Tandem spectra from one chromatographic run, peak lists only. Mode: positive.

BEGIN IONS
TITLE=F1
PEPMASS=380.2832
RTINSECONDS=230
60.0841 6
89.0627 3
102.1289 100
133.0874 3
149.0214 3
240.2285 3
251.0562 5
292.9863 3
301.2859 6
309.2939 5
319.2944 14
320.3009 15
336.1287 4
336.3268 27
337.2144 24
337.2415 7
337.3236 8
337.3392 7
340.3615 4
341.0918 24
354.2469 8
354.2761 3
354.3008 3
354.3394 7
358.3085 42
358.3683 68
358.4041 4
363.3276 3
END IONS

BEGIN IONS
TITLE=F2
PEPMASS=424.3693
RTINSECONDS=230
59.0705 5
133.0848 13
149.0219 12
151.1059 5
239.1487 15
251.0439 15
292.9987 5
319.2969 8
336.3255 37
337.2168 42
337.3143 10
337.3356 7
340.3550 7
341.0927 31
341.2381 10
354.2533 10
354.3095 5
354.3278 5
354.3566 5
358.2994 15
358.3165 33
358.3707 100
363.3131 6
380.2186 7
380.2626 7
380.2889 6
380.3473 17
407.3190 5
END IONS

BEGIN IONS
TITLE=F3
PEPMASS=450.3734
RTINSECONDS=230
59.0632 100
60.0662 12
60.0815 5
88.1148 3
149.0212 3
195.1179 2
239.1463 4
274.9738 2
292.9785 3
319.2983 3
320.3062 3
336.3234 4
336.3398 2
337.2055 4
337.2184 4
337.3205 2
337.3315 4
341.0885 6
354.2916 2
358.3023 6
358.3187 4
358.3686 22
380.2282 3
380.2934 3
380.3228 3
424.3176 2
424.3586 3
424.3817 3
END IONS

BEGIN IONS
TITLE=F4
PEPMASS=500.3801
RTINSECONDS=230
59.0600 3
88.1143 2
217.1907 1
239.1540 2
311.2933 3
319.2962 2
336.3271 2
337.2199 2
337.3276 3
341.0944 2
354.3152 2
358.2964 2
358.3118 7
358.3313 4
358.3699 12
380.3631 2
424.3083 3
424.3525 1
424.3810 4
448.9160 2
450.3279 2
450.3540 27
450.4038 3
478.2825 1
478.3057 2
478.3406 1
478.3885 100
483.3550 4
END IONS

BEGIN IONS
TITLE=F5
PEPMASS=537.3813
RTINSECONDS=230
149.0246 2
175.1283 6
195.1294 4
239.1524 4
311.2961 5
336.3180 2
341.0964 5
358.3105 9
358.3669 16
380.2909 4
380.3466 2
385.3051 2
389.3424 2
403.3181 2
424.2858 7
424.3278 4
424.3467 2
450.3257 2
450.3508 27
461.3576 3
478.2401 4
478.2864 2
478.3297 2
478.3877 100
483.3581 2
483.3895 4
500.3893 13
500.4525 2
END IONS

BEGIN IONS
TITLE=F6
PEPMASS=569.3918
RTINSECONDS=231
59.0631 4
119.0842 5
129.0549 4
195.1212 5
336.2979 5
337.1980 3
337.2097 5
341.0995 5
358.3109 4
358.3521 7
358.3790 7
385.2908 3
385.3069 4
403.3110 7
447.3997 6
450.3390 33
450.3855 4
478.3499 3
478.3936 100
483.3578 7
500.3936 11
500.4184 3
537.2729 4
537.3694 4
537.3935 3
537.4183 4
537.4313 3
569.3942 8
END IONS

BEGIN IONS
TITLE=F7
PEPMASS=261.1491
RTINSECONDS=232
59.0642 21
71.9559 19
98.9761 77
116.9875 70
134.9959 23
137.0676 26
140.0026 100
158.0101 35
159.0124 21
159.0622 7
159.9963 21
177.0107 74
177.0427 26
177.0591 88
178.0129 74
178.0493 22
178.0571 76
182.9666 7
183.1289 8
195.0149 54
196.0227 35
201.0690 71
219.0625 14
219.1101 8
220.1078 8
226.1214 33
237.0252 17
244.1201 76
END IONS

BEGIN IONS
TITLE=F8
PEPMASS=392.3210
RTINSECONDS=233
57.0725 2
71.0871 4
113.1317 2
114.1362 1
121.0283 1
149.0235 100
150.0267 51
167.0340 16
168.0375 8
262.1523 1
279.1606 4
280.1623 9
311.2937 1
331.2122 2
END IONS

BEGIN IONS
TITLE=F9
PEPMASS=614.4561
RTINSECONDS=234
121.0296 1
133.0656 1
149.0235 100
150.0265 50
167.0338 11
168.0373 6
177.0914 7
279.1562 6
280.1626 8
392.2891 53
415.2395 1
439.3445 2
597.4319 1
END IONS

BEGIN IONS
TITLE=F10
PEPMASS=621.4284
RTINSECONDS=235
59.0625 13
119.0891 2
301.1430 40
302.1465 42
311.3438 2
312.3267 100
371.3232 2
385.2889 6
385.3117 4
402.2758 2
402.3246 28
402.3982 5
413.2836 2
425.2655 3
429.2916 4
429.3118 7
443.2923 3
561.3537 3
563.3721 63
580.2126 3
580.2762 4
580.3044 6
580.3295 6
580.4010 37
580.4904 3
580.5480 6
619.4285 2
621.4242 91
END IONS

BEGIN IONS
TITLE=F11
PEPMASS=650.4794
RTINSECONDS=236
88.1118 1
177.0670 1
279.1620 1
301.1400 14
302.1441 14
312.3258 30
340.3525 1
385.3016 5
402.3266 12
402.4048 2
413.2836 2
517.3677 2
561.3519 2
563.3752 27
580.2875 5
580.3793 2
580.4116 14
580.4399 2
580.5140 4
586.4646 2
621.2761 1
621.3132 6
621.3399 3
621.4293 100
621.4970 4
621.5370 2
621.6287 1
650.4818 13
END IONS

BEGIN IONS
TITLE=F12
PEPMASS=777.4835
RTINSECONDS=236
179.1093 6
217.1569 5
219.1755 22
277.2043 2
301.1436 12
301.1592 3
302.1415 9
312.3253 20
312.3396 4
313.3262 6
387.2236 3
391.2896 4
402.3193 7
413.2616 5
524.2722 8
561.2891 3
563.3732 24
580.4066 14
580.4238 3
621.3381 10
621.4247 100
621.4956 4
633.3204 2
648.3307 8
650.4066 16
650.4662 40
650.5428 7
777.4926 26
END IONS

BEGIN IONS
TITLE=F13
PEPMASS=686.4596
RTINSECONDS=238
113.1324 1
149.0231 39
167.0334 11
205.0863 11
261.1469 2
279.1595 42
391.2852 100
651.4790 1
686.4669 4
END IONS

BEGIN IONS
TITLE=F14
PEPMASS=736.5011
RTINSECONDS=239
59.0627 7
163.1119 1
184.0724 1
219.1751 39
242.1143 3
391.2872 4
404.2173 2
413.2659 2
460.2843 1
566.3129 1
580.5406 17
622.3923 5
678.4536 27
686.4631 1
695.3651 9
695.4778 49
701.5350 1
719.4703 1
736.4982 100
END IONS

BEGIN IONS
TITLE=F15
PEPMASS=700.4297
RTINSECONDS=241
156.1392 1
174.1492 7
264.0984 2
297.2800 16
326.3467 1
338.3423 6
412.3815 1
413.3663 1
430.2459 4
430.3904 100
482.2650 4
659.2910 3
665.4982 1
700.4319 76
END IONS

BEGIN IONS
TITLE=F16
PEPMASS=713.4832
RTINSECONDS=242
163.1101 3
219.1766 7
264.0945 2
297.2790 3
338.3427 2
399.2362 1
429.0340 1
430.2430 1
430.3907 33
472.2132 2
482.2614 6
511.3955 1
528.2730 6
659.2828 3
665.5137 2
700.4310 100
700.5272 4
700.5604 2
700.5933 1
713.4869 15
END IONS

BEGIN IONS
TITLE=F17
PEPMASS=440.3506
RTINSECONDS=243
59.0629 4
87.0449 4
88.1139 3
89.0607 4
107.0701 5
170.0832 3
180.9811 3
198.9913 12
203.1326 3
231.1575 4
303.2899 89
322.3144 16
325.3062 3
335.2987 7
347.2414 2
367.1352 4
367.1560 3
367.1886 14
367.2607 100
367.3606 43
377.3753 3
387.3776 3
395.2681 3
405.3792 21
423.2464 10
423.2854 3
423.3245 11
423.3782 23
END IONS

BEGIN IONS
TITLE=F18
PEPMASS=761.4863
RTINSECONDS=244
179.1069 4
203.1431 1
219.1747 79
440.3248 1
632.3349 1
688.3917 4
744.4589 10
761.4872 100
END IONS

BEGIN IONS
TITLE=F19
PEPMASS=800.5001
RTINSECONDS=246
59.0622 14
149.0228 12
150.0271 4
167.0327 4
168.0368 2
280.1597 2
350.3417 24
377.1222 2
391.2843 18
392.2876 19
393.2881 10
393.3038 2
394.3001 1
395.2588 6
410.3321 2
412.2883 9
412.3445 2
412.3914 1
413.2779 2
414.2658 1
418.3417 1
419.3324 1
419.3728 2
436.2560 3
436.3004 3
436.3434 24
436.4010 6
800.4956 100
END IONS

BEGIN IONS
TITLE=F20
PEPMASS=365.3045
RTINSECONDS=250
127.0852 3
130.1247 1
133.1040 3
149.0223 10
151.1021 2
176.0258 2
194.0320 3
221.1253 4
222.1263 6
242.2093 2
259.1639 5
295.1981 5
295.2094 3
295.2287 1
312.1830 6
312.2778 2
312.3259 100
312.3502 2
320.3026 2
330.1631 2
365.3039 29
END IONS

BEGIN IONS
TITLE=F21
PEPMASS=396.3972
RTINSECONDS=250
59.0620 6
118.1202 1
129.0529 5
147.0649 16
241.1789 12
259.1912 22
312.3264 8
351.2511 1
353.3393 2
365.2198 1
365.3015 4
370.1300 1
370.1641 1
371.1681 1
371.2152 3
371.3154 100
379.2523 2
388.1896 2
388.3488 4
396.3988 3
END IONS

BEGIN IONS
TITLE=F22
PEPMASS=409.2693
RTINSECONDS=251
123.1244 2
129.0548 2
147.0636 8
149.0228 31
150.0277 16
167.0318 5
168.0368 5
241.1792 12
259.1866 29
261.1559 2
279.1583 2
280.1642 3
312.3186 3
312.3335 9
357.3008 2
365.1364 2
365.3064 3
371.1899 3
371.3167 100
388.2534 2
388.2826 2
388.3411 9
392.2874 8
392.3059 6
396.2340 3
396.2701 5
396.3702 2
409.2703 3
END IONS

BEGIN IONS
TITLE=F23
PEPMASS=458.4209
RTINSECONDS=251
88.1122 21
149.0229 44
150.0259 18
167.0326 6
168.0383 3
241.1796 13
259.1906 30
312.3298 13
365.2879 3
371.2252 4
371.3153 100
379.3115 4
388.2370 4
388.3201 3
388.3493 6
391.3493 4
392.2673 4
392.2888 18
396.2529 12
396.3281 3
396.3407 3
396.3941 4
398.2912 2
409.2632 4
409.3173 6
409.3362 5
423.3884 4
458.4228 8
END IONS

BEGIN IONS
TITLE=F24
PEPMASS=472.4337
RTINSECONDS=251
59.0607 4
102.1292 3
147.0725 4
149.0223 22
150.0240 15
167.0282 3
241.1819 14
259.1925 23
297.1903 3
312.3217 21
365.1219 3
371.2215 16
371.3183 100
388.3389 8
392.2790 9
392.3083 4
396.2401 4
396.3702 3
396.3983 7
398.2946 7
405.3735 11
409.2548 4
409.3210 7
409.3439 5
441.3892 9
458.3272 11
458.3800 3
458.4248 14
END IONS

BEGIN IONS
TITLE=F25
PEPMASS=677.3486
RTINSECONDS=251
59.0625 8
259.1927 3
302.1538 1
312.3277 2
361.1714 2
371.3188 15
392.2917 5
409.1862 1
409.2874 2
409.3381 2
413.2632 3
417.2214 1
441.3501 1
472.2999 2
472.4037 1
497.3910 5
497.4090 2
532.3419 2
533.2264 4
563.2335 4
589.2661 3
589.2930 7
617.3439 3
619.2949 100
636.2855 1
636.3264 9
636.4614 4
677.3569 21
END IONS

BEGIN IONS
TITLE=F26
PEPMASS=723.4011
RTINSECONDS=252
59.0633 10
259.1960 2
371.3144 18
388.3484 2
391.3564 3
392.2882 2
409.3288 4
409.3545 2
423.3405 2
458.4227 3
472.2616 1
497.4031 7
532.3663 1
563.2430 4
589.2606 3
589.2856 3
589.3076 7
617.3339 1
619.2958 100
636.3252 15
636.4452 3
636.5248 1
677.3528 26
677.3940 3
677.4705 13
677.5134 7
677.5490 5
723.4012 25
END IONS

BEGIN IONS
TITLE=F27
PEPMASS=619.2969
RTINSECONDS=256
117.0116 1
156.1376 2
174.1478 8
297.2790 12
361.1533 1
412.3764 1
417.2222 1
430.2432 3
430.3891 100
533.2184 1
563.2349 3
589.2852 10
619.2960 79
END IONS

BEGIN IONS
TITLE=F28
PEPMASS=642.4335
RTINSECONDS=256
119.0859 2
211.2035 1
297.2818 3
357.2654 3
361.1564 2
369.2295 1
417.2207 2
430.3894 35
453.3619 1
467.3654 2
473.3294 2
491.3400 5
533.2366 2
563.2376 3
589.2850 14
617.3110 1
619.2952 100
619.4207 8
619.4772 2
619.5367 1
625.4095 6
END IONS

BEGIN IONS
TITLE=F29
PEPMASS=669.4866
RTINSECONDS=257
59.0619 7
301.1421 3
357.2599 5
357.2754 3
369.2314 4
391.3210 5
425.3252 3
430.3879 27
467.3670 4
473.3214 4
486.4264 4
491.3364 10
533.2208 3
563.2328 4
589.2884 15
607.4994 3
610.4073 4
610.4299 4
619.2946 91
619.4418 7
625.4094 17
642.2855 17
642.3634 3
642.4310 14
642.5037 23
642.5380 9
642.5794 3
669.4891 100
END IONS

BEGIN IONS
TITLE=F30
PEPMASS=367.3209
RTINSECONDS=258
88.1127 68
89.0697 1
89.1160 21
130.1251 2
151.1059 1
154.1203 3
165.0584 2
168.1416 2
175.1319 1
247.2411 1
280.0903 3
284.2916 5
284.3354 1
285.1644 2
303.1701 1
309.2267 11
322.3263 1
325.3139 1
326.2022 1
326.2315 2
326.3423 100
333.2975 1
349.2382 2
350.1963 1
350.2255 4
350.3028 2
350.3416 93
367.3181 15
END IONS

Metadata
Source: Mus musculus
Time: 1 year old
Genotype: Abca1/Abcg1 double knockout, rod specific
Material: retinal tissue
Data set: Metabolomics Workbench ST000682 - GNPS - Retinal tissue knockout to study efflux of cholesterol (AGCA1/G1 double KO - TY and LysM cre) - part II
